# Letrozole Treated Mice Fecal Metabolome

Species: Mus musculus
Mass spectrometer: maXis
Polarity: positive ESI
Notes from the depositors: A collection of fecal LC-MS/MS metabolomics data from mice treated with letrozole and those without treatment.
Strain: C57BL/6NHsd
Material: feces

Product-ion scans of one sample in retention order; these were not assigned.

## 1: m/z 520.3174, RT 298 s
291.1534 4, 348.2157 5, 447.2904 100, 448.2957 33, 520.3148 35

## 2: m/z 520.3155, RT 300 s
447.2925 100, 448.2970 20, 520.3151 33

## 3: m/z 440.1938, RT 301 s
117.0306 8, 145.0245 16, 146.0278 7, 149.0595 5, 169.1006 4,
177.0507 100, 178.0593 14, 199.1425 5, 265.1487 5, 307.0934 8,
325.1036 16, 326.1120 4, 351.0802 7, 355.2581 4, 387.2521 8,
388.2510 5

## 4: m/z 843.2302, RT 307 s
109.0216 5, 147.0400 4, 177.0497 25, 178.0702 6, 186.0828 6,
189.0527 7, 264.0714 6, 287.1873 5, 290.1523 5, 293.1470 6,
337.1027 13, 353.1014 8, 355.2605 8, 359.1262 4, 365.1341 8,
367.1096 5, 380.2983 6, 381.6789 5, 393.1176 4, 401.1628 5,
416.1213 5, 431.2741 100, 431.3505 5, 432.2356 8, 432.2804 30,
433.2844 6, 435.2343 6, 558.4149 4, 581.0776 6, 597.1548 10,
618.7885 5, 637.2526 5, 735.0693 6, 746.2787 5, 802.4499 5,
843.2291 50

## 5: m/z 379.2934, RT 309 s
81.0636 18, 91.0496 24, 97.0603 18, 105.0641 24, 117.0648 29,
119.0802 24, 129.0654 31, 131.0811 17, 133.0618 26, 133.0970 20,
135.0744 21, 143.0816 34, 145.0988 16, 147.0765 100, 149.0555 18,
149.0930 27, 151.0727 35, 157.0977 20, 161.0939 45, 163.0722 27,
164.0708 27, 171.1129 27, 175.0709 42, 175.1081 59, 185.0921 27,
185.1290 17, 189.0895 29, 199.1087 21, 203.1014 16, 227.1760 24,
245.1859 50, 255.1706 26, 273.1804 31, 344.2558 65, 345.2643 18,
361.2831 32

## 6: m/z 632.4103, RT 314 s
159.1126 5, 206.0762 5, 211.0451 4, 223.0895 5, 227.1167 5,
229.1479 7, 232.1442 4, 269.1745 4, 293.1661 4, 306.1105 4,
319.1852 7, 337.1009 14, 346.1405 4, 355.2592 26, 356.2601 9,
365.1331 7, 373.2723 15, 374.2674 5, 391.2734 11, 427.1899 5,
428.2196 7, 431.2786 5, 457.2046 4, 481.2306 7, 482.2800 6,
490.7535 4, 505.8362 5, 567.8420 5, 593.3479 5, 605.4008 7,
605.8955 5, 612.3765 6, 614.3830 4, 614.8932 9, 629.3207 7,
632.4109 100

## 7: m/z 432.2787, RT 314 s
93.0641 12, 95.0820 24, 105.0654 35, 124.9969 18, 143.0831 12,
145.1002 24, 153.0862 13, 156.0763 16, 159.0858 12, 159.1130 14,
167.0152 14, 181.0457 14, 199.1414 27, 239.0867 14, 241.1979 12,
256.1348 15, 271.1581 13, 272.1685 17, 285.2152 21, 287.6884 18,
297.2083 13, 303.0981 12, 317.2008 14, 335.1813 25, 337.0991 13,
344.6993 14, 350.1927 13, 353.1977 58, 355.2613 18, 367.1808 15,
371.1067 15, 385.2454 15, 396.2373 20, 415.2244 13, 429.2584 19,
432.2809 100

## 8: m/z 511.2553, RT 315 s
120.0760 6, 121.0960 6, 123.0729 6, 151.0718 7, 151.1072 8,
171.0598 10, 173.1297 6, 187.1283 7, 197.0597 7, 253.1885 6,
258.1801 5, 265.2082 6, 277.2191 7, 294.1650 10, 338.1156 6,
351.1538 7, 355.2563 6, 380.2117 6, 396.2431 8, 408.6840 6,
412.2299 7, 413.2463 11, 429.2292 16, 430.2436 7, 447.2441 62,
448.2417 10, 465.2521 100, 465.5008 7, 466.2548 62, 467.2503 13,
468.2742 7, 475.2325 7, 483.2620 77, 484.2549 13, 509.3176 8,
511.2549 9

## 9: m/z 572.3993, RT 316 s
81.0351 10, 96.0843 7, 103.0699 14, 128.1038 8, 131.0670 100,
132.0677 17, 150.0576 7, 156.0658 7, 172.1125 9, 175.1296 23,
176.1290 7, 180.0985 8, 188.0513 7, 193.0642 7, 227.1754 9,
241.2073 9, 279.1602 8, 297.2242 8, 298.1696 9, 300.0805 8,
300.8278 7, 311.1624 8, 337.1039 13, 337.1567 9, 351.1826 11,
355.2583 10, 356.2657 15, 371.1288 8, 410.2292 8, 441.3077 10,
443.2321 8, 489.3162 8, 491.0273 9, 503.6845 11, 552.3287 7,
556.3712 9

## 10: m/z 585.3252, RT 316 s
116.0672 8, 125.0603 7, 143.1151 8, 149.0605 8, 155.1077 7,
159.0881 8, 182.1130 7, 184.0628 7, 191.0324 7, 202.0519 8,
216.0988 100, 244.0981 9, 270.1199 7, 275.1584 8, 284.2038 7,
306.1143 8, 316.2235 7, 329.1835 53, 330.1874 20, 337.1070 22,
349.1512 8, 351.2159 7, 355.2559 12, 357.1802 37, 358.1960 7,
380.3037 9, 390.1796 7, 408.2521 7, 429.1595 7, 429.2285 7,
470.2621 11, 487.2792 10, 489.3039 7, 513.2466 8, 513.2732 8,
541.2877 7

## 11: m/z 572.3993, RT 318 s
103.0297 7, 103.0707 17, 131.0674 100, 132.0684 15, 137.0551 11,
142.9328 12, 151.1078 18, 155.0928 7, 156.0755 8, 161.1181 7,
175.1464 10, 177.1171 8, 198.1843 8, 218.0758 8, 229.1265 7,
250.1307 7, 260.1520 7, 284.1144 9, 286.1627 7, 290.1197 7,
291.1554 8, 324.6642 12, 337.1055 14, 350.1776 7, 355.2581 13,
365.1285 20, 393.3447 9, 430.3872 8, 467.2477 7, 472.3097 8,
478.6787 7, 491.1529 8, 504.2666 9, 505.3313 13, 517.2328 7,
556.3746 7

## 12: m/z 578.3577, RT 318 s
111.0749 4, 177.0551 8, 245.1607 4, 337.0993 9, 365.1354 7,
389.2427 4, 505.3320 100, 506.3413 36, 507.3328 4, 560.3299 4,
578.3603 69

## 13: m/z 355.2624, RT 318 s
93.0447 4, 107.0804 5, 121.0951 4, 130.0680 4, 135.1117 5,
147.0412 5, 149.1272 5, 179.0308 100, 180.0334 12, 181.0408 8,
193.0435 5, 197.0400 21, 254.0631 6, 297.0728 11, 310.2726 4,
317.1762 6, 335.1923 7, 353.2071 5

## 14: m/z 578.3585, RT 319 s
149.1266 5, 337.1010 17, 365.1326 7, 505.3315 100, 506.3347 23,
578.3575 63

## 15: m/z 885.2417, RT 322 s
119.0495 3, 169.0448 5, 177.0520 13, 178.0592 4, 199.0324 4,
301.2177 5, 321.1590 6, 343.0771 4, 344.0860 3, 355.2652 5,
357.0745 3, 372.2657 4, 404.9000 3, 441.7815 4, 445.3029 4,
446.2709 3, 451.1011 3, 454.2610 3, 466.1975 3, 479.2993 4,
499.2989 3, 512.2050 3, 557.1646 3, 558.1641 4, 560.2855 3,
573.2523 3, 579.1456 6, 580.1539 4, 581.1838 3, 626.2486 3,
659.2243 3, 672.1350 3, 754.3805 4, 770.7980 4, 883.3860 3,
885.2411 100

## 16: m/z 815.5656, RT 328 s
337.1018 4, 337.2487 7, 353.2504 6, 355.2617 100, 356.2625 22,
365.1324 6, 371.2556 8, 373.2730 67, 374.2773 12, 375.2772 4,
389.2693 17, 390.2687 5, 504.1758 7

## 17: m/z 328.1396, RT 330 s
93.0651 5, 113.0602 6, 131.0524 5, 145.0980 6, 149.0574 26,
179.1406 6, 206.1123 7, 208.0517 5, 208.0955 5, 209.1014 6,
215.0237 7, 215.1038 10, 227.1045 20, 228.1142 6, 232.1056 9,
233.1513 6, 236.2032 6, 238.1111 50, 239.1109 5, 245.1206 10,
251.1253 6, 253.1135 7, 254.2112 6, 257.1147 15, 259.1126 30,
260.1284 5, 262.1133 7, 268.1194 52, 269.1253 11, 270.1367 5,
275.1234 12, 275.1984 9, 289.1224 9, 298.1270 100, 310.1254 10,
313.2098 6

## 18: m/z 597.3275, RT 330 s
87.0962 9, 137.0544 11, 180.0990 71, 181.1023 18, 184.1080 8,
190.0437 8, 210.0396 7, 210.0890 41, 217.0238 8, 238.0829 100,
239.0884 25, 240.1007 10, 241.0904 8, 244.1165 8, 268.2207 8,
282.1755 7, 288.1090 8, 299.1749 8, 302.1884 8, 303.1675 12,
308.2482 11, 318.8524 8, 323.1726 22, 337.0997 15, 338.1084 16,
343.2219 9, 351.1778 12, 354.2501 8, 369.2209 12, 432.1461 9,
464.2619 9, 470.2610 8, 474.2268 12, 485.6718 7, 522.9505 8,
579.2841 11

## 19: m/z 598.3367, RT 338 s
180.0989 100, 181.1024 17, 303.1671 21, 304.1702 8, 470.2616 6

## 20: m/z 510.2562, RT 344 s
97.0594 8, 138.0470 14, 145.0472 9, 149.0911 17, 163.1173 9,
180.0990 20, 188.1386 16, 189.1244 10, 228.0904 8, 229.9554 10,
241.1201 12, 251.1316 31, 254.1113 9, 262.1491 11, 282.0281 12,
291.2336 9, 300.1208 12, 300.1482 13, 301.1194 12, 337.1000 10,
356.2651 10, 367.1985 19, 395.2480 10, 399.1907 8, 402.2273 9,
408.6691 8, 413.2018 49, 414.2051 16, 449.2248 15, 465.2575 15,
471.2571 10, 490.2917 10, 491.2812 13, 492.2778 10, 495.3211 10,
510.2548 100

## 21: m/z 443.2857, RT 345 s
121.0947 10, 129.0790 7, 130.0633 7, 147.1098 8, 149.0925 8,
151.0733 6, 153.0986 11, 159.1107 7, 165.0855 6, 165.1205 6,
171.1204 9, 173.1026 7, 177.0497 7, 177.1974 6, 179.0647 8,
189.1203 7, 194.9258 7, 198.1204 9, 199.1449 12, 202.1066 7,
206.0394 7, 207.1472 8, 215.1353 7, 228.1808 8, 234.0706 7,
249.1294 6, 260.2070 9, 324.2774 6, 339.1716 8, 355.2533 7,
358.2739 7, 363.2210 6, 409.2355 8, 429.2476 6, 431.2444 7,
443.2845 100

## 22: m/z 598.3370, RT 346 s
162.0515 76, 163.0567 5, 180.0985 100, 181.1016 18, 190.0471 39,
208.0573 59, 209.0598 7, 303.1664 6, 337.2481 4, 355.2631 5

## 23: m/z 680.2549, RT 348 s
337.1017 48, 338.1058 10, 365.1336 100, 366.1362 23

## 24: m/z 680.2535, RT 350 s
337.1019 37, 337.2333 10, 338.1058 7, 365.1333 100, 366.1367 20

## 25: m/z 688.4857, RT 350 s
84.0752 8, 99.0744 8, 103.0706 13, 104.9910 9, 117.0873 11,
131.0659 100, 132.0726 12, 149.0519 12, 177.1276 8, 189.1103 7,
244.2080 9, 289.2177 11, 291.2270 9, 307.0893 9, 337.1061 8,
337.2291 43, 339.2444 13, 340.2609 8, 349.1902 10, 353.1927 17,
355.1971 7, 355.2275 17, 356.2379 10, 357.2429 9, 361.2136 9,
365.1227 15, 369.2603 11, 377.6544 7, 405.6724 8, 431.2491 8,
457.1463 7, 469.0536 7, 490.2741 8, 530.3022 8, 647.3114 8,
688.4764 9

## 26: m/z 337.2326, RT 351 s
81.0674 45, 95.0787 36, 99.0362 35, 105.0259 67, 107.0304 64,
147.0422 40, 150.0520 37, 155.1010 40, 162.0652 37, 162.1322 35,
169.0817 35, 172.0111 33, 174.0580 38, 179.0839 60, 184.1235 42,
197.1030 77, 199.0832 48, 200.0926 37, 201.0923 42, 213.1645 56,
227.1112 43, 229.0517 59, 231.0977 100, 233.1173 41, 245.1147 35,
245.1471 38, 271.1420 34, 288.1717 35, 289.1953 44, 306.1963 34,
307.2118 41, 317.1772 43, 319.2085 65, 322.2018 37, 325.2280 47,
335.1903 48

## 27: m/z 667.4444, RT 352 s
353.1983 88, 354.2007 17, 355.2028 7, 371.2090 100, 372.2152 12

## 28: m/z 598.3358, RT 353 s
162.0517 100, 163.0514 5, 190.0473 36, 208.0569 65, 209.0572 6,
355.2602 9, 371.2070 4

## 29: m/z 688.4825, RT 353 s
81.0634 12, 105.0284 9, 117.0863 14, 131.0473 13, 131.0663 100,
132.0873 10, 149.0767 9, 189.1115 36, 233.1726 9, 243.2086 9,
247.0875 9, 247.1448 10, 249.1658 11, 265.1427 10, 279.2239 10,
294.2497 8, 308.1813 10, 313.1516 9, 318.1221 9, 337.1051 15,
338.1038 8, 341.1315 7, 355.2300 13, 367.2482 8, 375.1721 12,
409.1938 8, 415.2682 8, 417.1825 15, 431.2462 9, 433.1664 8,
492.2767 9, 606.4476 8, 617.3478 8, 686.3071 11, 686.4222 9,
688.4866 11

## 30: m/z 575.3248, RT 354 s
135.1142 4, 159.0946 4, 172.1167 5, 174.1076 4, 206.0990 7,
229.1464 7, 240.0638 5, 261.1062 11, 263.1660 6, 271.1779 100,
272.1818 11, 299.1707 31, 300.1762 11, 319.1811 25, 320.1848 12,
337.1107 11, 347.1779 4, 348.1854 4, 365.1315 6, 412.2583 11

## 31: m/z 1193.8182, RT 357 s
409.1724 4, 413.2636 100, 414.2684 22, 431.2828 5, 803.4377 5,
803.5407 68, 804.5436 36, 805.5475 12

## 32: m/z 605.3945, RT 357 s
107.0438 10, 211.1424 11, 263.1080 8, 278.2157 10, 309.2551 17,
310.2528 18, 337.1004 12, 355.2640 23, 356.2684 21, 365.1375 14,
372.2647 8, 373.2729 29, 374.2803 12, 375.2208 8, 387.2048 9,
391.2825 17, 392.2430 9, 392.7343 8, 394.2574 8, 401.2505 42,
401.7545 11, 402.2583 10, 406.6877 10, 409.7370 8, 410.2554 100,
410.7582 60, 411.2640 11, 411.7541 10, 411.7990 9, 584.3101 9,
589.2626 8, 596.9050 15, 602.3016 12, 603.3183 13, 603.3751 16,
605.3900 77

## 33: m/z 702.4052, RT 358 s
163.0708 8, 229.1511 5, 287.1722 6, 315.1706 5, 333.1791 100,
334.1815 21, 365.1336 4, 446.2616 7, 474.2547 12, 587.3395 7

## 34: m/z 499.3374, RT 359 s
105.0664 10, 121.1025 13, 123.0784 8, 125.1300 8, 137.0580 18,
140.0789 8, 146.0522 8, 147.0833 9, 147.1139 9, 148.0019 9,
177.0528 8, 185.0935 8, 185.1455 8, 190.0495 8, 191.0276 8,
209.1925 8, 301.2300 8, 305.0733 8, 311.1212 8, 313.2068 14,
329.2014 12, 330.0450 8, 330.9624 11, 343.1597 9, 382.2318 10,
383.1578 8, 390.1076 9, 431.2782 8, 437.3148 8, 447.2489 14,
459.1479 9, 462.2656 8, 465.2470 17, 471.1227 9, 497.3167 15,
499.3416 100

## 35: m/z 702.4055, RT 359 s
86.0932 4, 163.0729 9, 287.1715 10, 333.1789 100, 334.1816 16,
335.1830 5, 365.1371 6, 446.2608 5, 474.2579 13, 587.3477 4,
699.3589 4

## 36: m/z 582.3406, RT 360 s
146.0568 100, 147.0601 13, 162.0504 8, 163.0703 4, 174.0516 36,
192.0616 43, 193.0632 8, 208.0552 10, 337.0995 23, 337.2467 4,
338.1058 6, 355.2550 8, 374.2727 4

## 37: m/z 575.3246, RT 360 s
116.0679 5, 124.1077 13, 158.0924 11, 172.1126 8, 173.1142 5,
206.0978 11, 229.1480 6, 271.1773 100, 272.1794 23, 273.1841 5,
299.1712 51, 300.1772 15, 319.1810 33, 320.1873 4, 337.0992 9,
347.1903 4, 355.2609 4, 366.1330 6, 412.2576 10, 413.2551 6

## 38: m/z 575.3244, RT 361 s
158.0933 16, 172.1115 14, 173.1142 5, 206.0953 13, 229.1531 15,
271.1772 100, 272.1788 25, 299.1721 49, 300.1756 21, 319.1797 35,
320.1884 8, 341.1974 4, 347.1773 5, 348.1865 5, 365.1354 13,
366.1448 4, 371.1680 4, 380.0861 4, 412.2598 17

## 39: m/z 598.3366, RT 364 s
162.0517 100, 163.0568 9, 190.0470 60, 191.0497 5, 208.0567 87,
209.0621 6, 245.1548 4, 355.2601 58, 356.2624 13

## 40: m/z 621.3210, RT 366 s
151.0694 6, 230.0387 100, 283.0136 7, 305.2073 5, 307.2219 5,
337.1037 10, 365.1334 5, 413.2631 25, 414.2631 4, 621.3229 22
